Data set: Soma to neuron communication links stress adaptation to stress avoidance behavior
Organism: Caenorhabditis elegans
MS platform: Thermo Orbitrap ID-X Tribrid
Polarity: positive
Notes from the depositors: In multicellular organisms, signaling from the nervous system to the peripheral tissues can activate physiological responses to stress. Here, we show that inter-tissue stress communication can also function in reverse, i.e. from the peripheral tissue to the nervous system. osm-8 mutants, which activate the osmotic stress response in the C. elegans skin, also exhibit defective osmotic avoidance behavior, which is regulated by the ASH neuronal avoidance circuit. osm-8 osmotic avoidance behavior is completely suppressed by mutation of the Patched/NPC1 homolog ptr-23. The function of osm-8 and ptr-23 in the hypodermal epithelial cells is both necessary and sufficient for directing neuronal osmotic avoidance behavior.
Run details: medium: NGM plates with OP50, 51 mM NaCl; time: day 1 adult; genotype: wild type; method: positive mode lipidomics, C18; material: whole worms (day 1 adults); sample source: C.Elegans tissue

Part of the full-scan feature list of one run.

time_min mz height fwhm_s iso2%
11.47 804.6224 5.7e5 12 17
11.50 864.6222 3.3e5 6 -
11.50 828.5498 3.0e5 8 -
11.52 792.5529 4.2e5 11 -
11.52 1448.0687 3.8e5 8 42
11.52 1462.0845 2.3e5 9 45
11.55 758.6052 5.4e5 12 -
11.55 758.5102 2.2e5 11 -
11.57 1486.0840 1.2e6 9 47
11.57 770.0609 3.4e5 8 -
11.57 845.6738 2.6e5 11 -
11.57 759.6078 2.1e5 9 -
11.60 816.6220 1.5e6 12 15
11.60 859.6898 2.3e5 12 -
11.62 1498.0840 3.5e5 6 -
11.62 614.5716 3.5e5 11 -
11.62 778.5730 3.1e5 9 -
11.62 678.5061 2.7e5 8 -
11.67 830.6376 8.7e5 8 14
11.67 751.6192 4.8e5 8 -
11.67 750.5432 2.5e5 9 -
11.70 628.5508 1.1e6 8 -
11.70 782.5694 1.0e6 11 -
11.70 720.5534 7.0e5 8 -
11.70 604.4933 5.4e5 8 -
11.70 436.3420 2.6e5 11 -
11.70 747.6003 2.4e5 8 -
11.72 744.5536 1.5e6 8 -
11.72 644.6187 1.3e6 6 -
11.72 818.5665 1.1e6 9 -
11.72 854.6373 8.3e5 11 12
11.72 451.4872 8.0e5 8 -
11.72 621.5426 6.3e5 6 -
11.72 642.6028 5.7e5 8 -
11.72 793.5548 2.2e5 9 -
11.75 671.5930 1.2e6 6 13
11.75 856.5816 4.5e5 11 -
11.75 547.3992 4.2e5 8 -
11.75 1431.0986 3.6e5 6 45
11.75 1385.1172 2.9e5 11 34
11.75 828.6220 2.5e5 8 -
11.75 672.6135 2.2e5 8 -
11.75 1372.1048 2.0e5 6 -
11.77 1243.0993 1.6e6 8 41
11.77 635.5217 1.5e6 9 11
11.77 1409.1165 1.4e6 8 47
11.77 405.4453 1.3e6 8 -
11.77 700.6448 1.1e6 9 12
11.77 1447.1326 6.9e5 8 49
11.77 1227.0762 5.4e5 6 -
11.77 714.6602 4.8e5 8 -
11.77 1397.1180 4.5e5 9 38
11.77 1226.0727 4.0e5 8 -
11.77 892.6530 3.8e5 11 -
11.77 1391.0702 2.6e5 6 -
11.77 1470.1247 2.3e5 8 -
11.77 686.6286 2.2e5 8 -
11.77 1359.1030 2.0e5 8 -
11.80 441.4664 2.5e6 9 5
11.80 656.5822 2.1e6 9 -
11.80 1421.1175 1.5e6 8 53
11.80 1388.1280 4.6e5 9 36
11.80 423.4559 3.2e5 8 -
11.80 1443.1014 2.8e5 9 82
11.80 1365.1407 2.0e5 8 -
11.83 732.5538 9.5e5 12 -
11.83 1499.1754 3.6e5 11 -
11.85 753.6572 7.5e5 9 -
11.85 808.6342 3.7e5 8 -
11.85 753.5547 3.0e5 8 -
11.85 840.7171 2.3e5 9 -
11.85 808.5448 2.2e5 11 -
11.85 1485.1590 2.0e5 8 -
11.88 680.5246 2.2e6 9 11
11.88 830.5665 1.1e6 12 -
11.88 811.6657 1.1e6 12 15
11.88 776.5983 8.6e5 12 -
11.88 866.6378 7.5e5 12 -
11.88 751.6010 2.7e5 9 -
11.90 819.5862 2.6e5 9 -
11.93 630.5093 5.2e5 9 -
11.93 842.6373 4.4e5 9 -
11.95 582.4726 3.3e5 8 -
11.98 868.6532 1.4e6 17 16
11.98 738.5043 1.9e5 11 -
12.00 728.5223 2.1e6 9 11
12.00 832.5820 1.8e6 11 -
12.00 807.5879 2.2e5 9 -
12.00 827.5910 2.0e5 8 -
12.00 385.3463 1.9e5 134 -
12.03 1488.0999 8.4e5 9 50
12.03 1432.0371 3.7e5 8 41
12.03 810.5360 2.0e5 12 -
12.05 844.5819 1.0e6 14 18
12.05 1458.0532 7.4e5 8 50
12.05 1450.0836 2.2e5 18 36
12.05 779.6272 2.0e5 9 -
12.08 880.6531 1.0e6 14 14
12.08 1420.0373 3.4e5 8 -
12.10 1484.0685 1.3e6 9 39
12.13 780.5897 8.6e5 11 14
12.13 1476.0999 8.6e5 8 -
12.13 1446.0532 6.5e5 8 42
12.13 764.5198 3.9e5 12 -
12.13 524.5038 2.4e5 9 -
12.15 772.6214 3.5e5 8 -
12.18 766.5382 7.0e5 9 -
12.18 731.6061 4.9e5 9 -
12.18 792.6221 3.6e5 9 -
12.20 782.5689 8.2e5 9 -
12.20 551.4822 2.9e5 8 -
12.20 842.6371 2.1e5 9 -
12.20 408.2590 2.0e5 9 -
12.20 568.5085 2.0e5 8 -
12.20 469.4251 2.0e5 8 -
12.20 350.2173 2.0e5 11 -
12.23 806.5685 6.4e5 9 -
12.23 820.5847 5.4e5 11 -
12.23 770.5692 4.4e5 20 -
12.23 436.3421 3.9e5 9 -
12.23 346.2224 3.7e5 12 -
12.23 406.2435 2.9e5 12 -
12.23 596.5400 2.7e5 6 -
12.23 420.2591 2.4e5 12 -
12.23 364.2330 2.4e5 11 -
12.23 390.2486 2.1e5 12 -
12.23 334.2224 2.1e5 11 -
12.23 302.1961 1.9e5 11 -
12.23 448.2904 1.9e5 11 -
12.26 768.5513 8.6e5 8 -
12.26 804.6225 6.6e5 8 -
12.26 1492.1308 3.4e5 6 -
12.26 466.4617 2.4e5 8 -
12.28 834.6004 2.1e6 9 -
12.33 1488.0995 2.6e6 9 51
12.33 1476.0998 1.1e6 9 39
12.33 772.6573 3.7e5 14 -
12.33 772.4981 2.2e5 14 -
12.36 773.5412 9.6e5 12 -
12.38 773.6247 5.9e5 12 -
12.38 783.5749 5.6e5 21 -
12.38 613.5399 4.9e5 9 -
12.38 859.6887 3.9e5 15 19
12.38 873.7063 3.3e5 11 -
12.38 1169.3649 3.1e5 9 -
12.41 730.5378 1.6e6 9 -
12.41 656.5824 5.4e5 8 -
12.41 405.4452 3.7e5 9 -
12.41 465.4663 3.2e5 9 -
12.43 658.5987 7.9e5 8 -
12.43 635.5218 3.8e5 8 -
12.43 668.6179 2.7e5 9 -
12.43 810.5413 2.1e5 17 -
12.43 889.7005 2.0e5 23 -
12.43 1407.1007 2.0e5 9 -
12.46 796.5862 1.9e6 9 -
12.46 678.5072 2.8e5 8 -
12.48 736.5278 1.9e6 9 10
12.48 768.5893 2.8e5 11 -
12.48 762.5419 2.7e5 8 -
12.51 808.5846 1.1e6 11 -
12.51 644.5460 6.6e5 8 -
12.51 682.5401 6.2e5 9 -
12.51 396.4198 2.0e5 9 -
12.54 792.5532 1.5e6 9 -
12.56 759.5734 4.8e5 14 -
12.56 842.6366 2.4e5 9 -
12.56 1000.5632 2.2e5 14 46
12.59 734.5693 2.5e6 9 12
12.59 788.5196 6.3e5 11 -
12.61 759.6343 9.4e5 11 13
12.61 461.5080 3.9e5 11 -
12.61 629.5713 3.1e5 9 -
12.61 766.5750 3.0e5 8 -
12.61 776.6604 2.8e5 9 -
12.61 766.5833 2.5e5 8 -
12.61 720.5530 2.2e5 9 -
12.61 864.6581 1.9e5 9 -
12.61 853.6430 1.9e5 11 -
12.64 618.5091 2.0e6 11 10
12.64 731.6060 6.3e5 9 12
12.64 497.5292 6.0e5 9 -
12.64 711.5664 3.0e5 9 -
12.64 804.6920 2.2e5 9 -
12.64 646.5407 2.2e5 9 -
12.66 818.6377 4.1e5 17 16
12.69 822.5493 2.7e5 8 -
12.69 822.5595 2.1e5 8 -
12.71 880.6533 1.9e6 11 17
12.71 844.5819 1.7e6 9 15
12.76 704.5223 2.0e6 12 10
12.76 763.6321 4.9e5 9 14
12.76 790.5353 2.7e5 8 -
12.76 350.2173 2.4e5 29 -
12.81 894.6686 2.8e5 11 -
12.81 858.5973 2.6e5 9 -
12.84 816.6219 8.7e5 11 -
12.84 848.6156 7.6e5 11 18
12.84 644.5247 3.9e5 12 -
12.84 803.6268 2.8e5 9 -
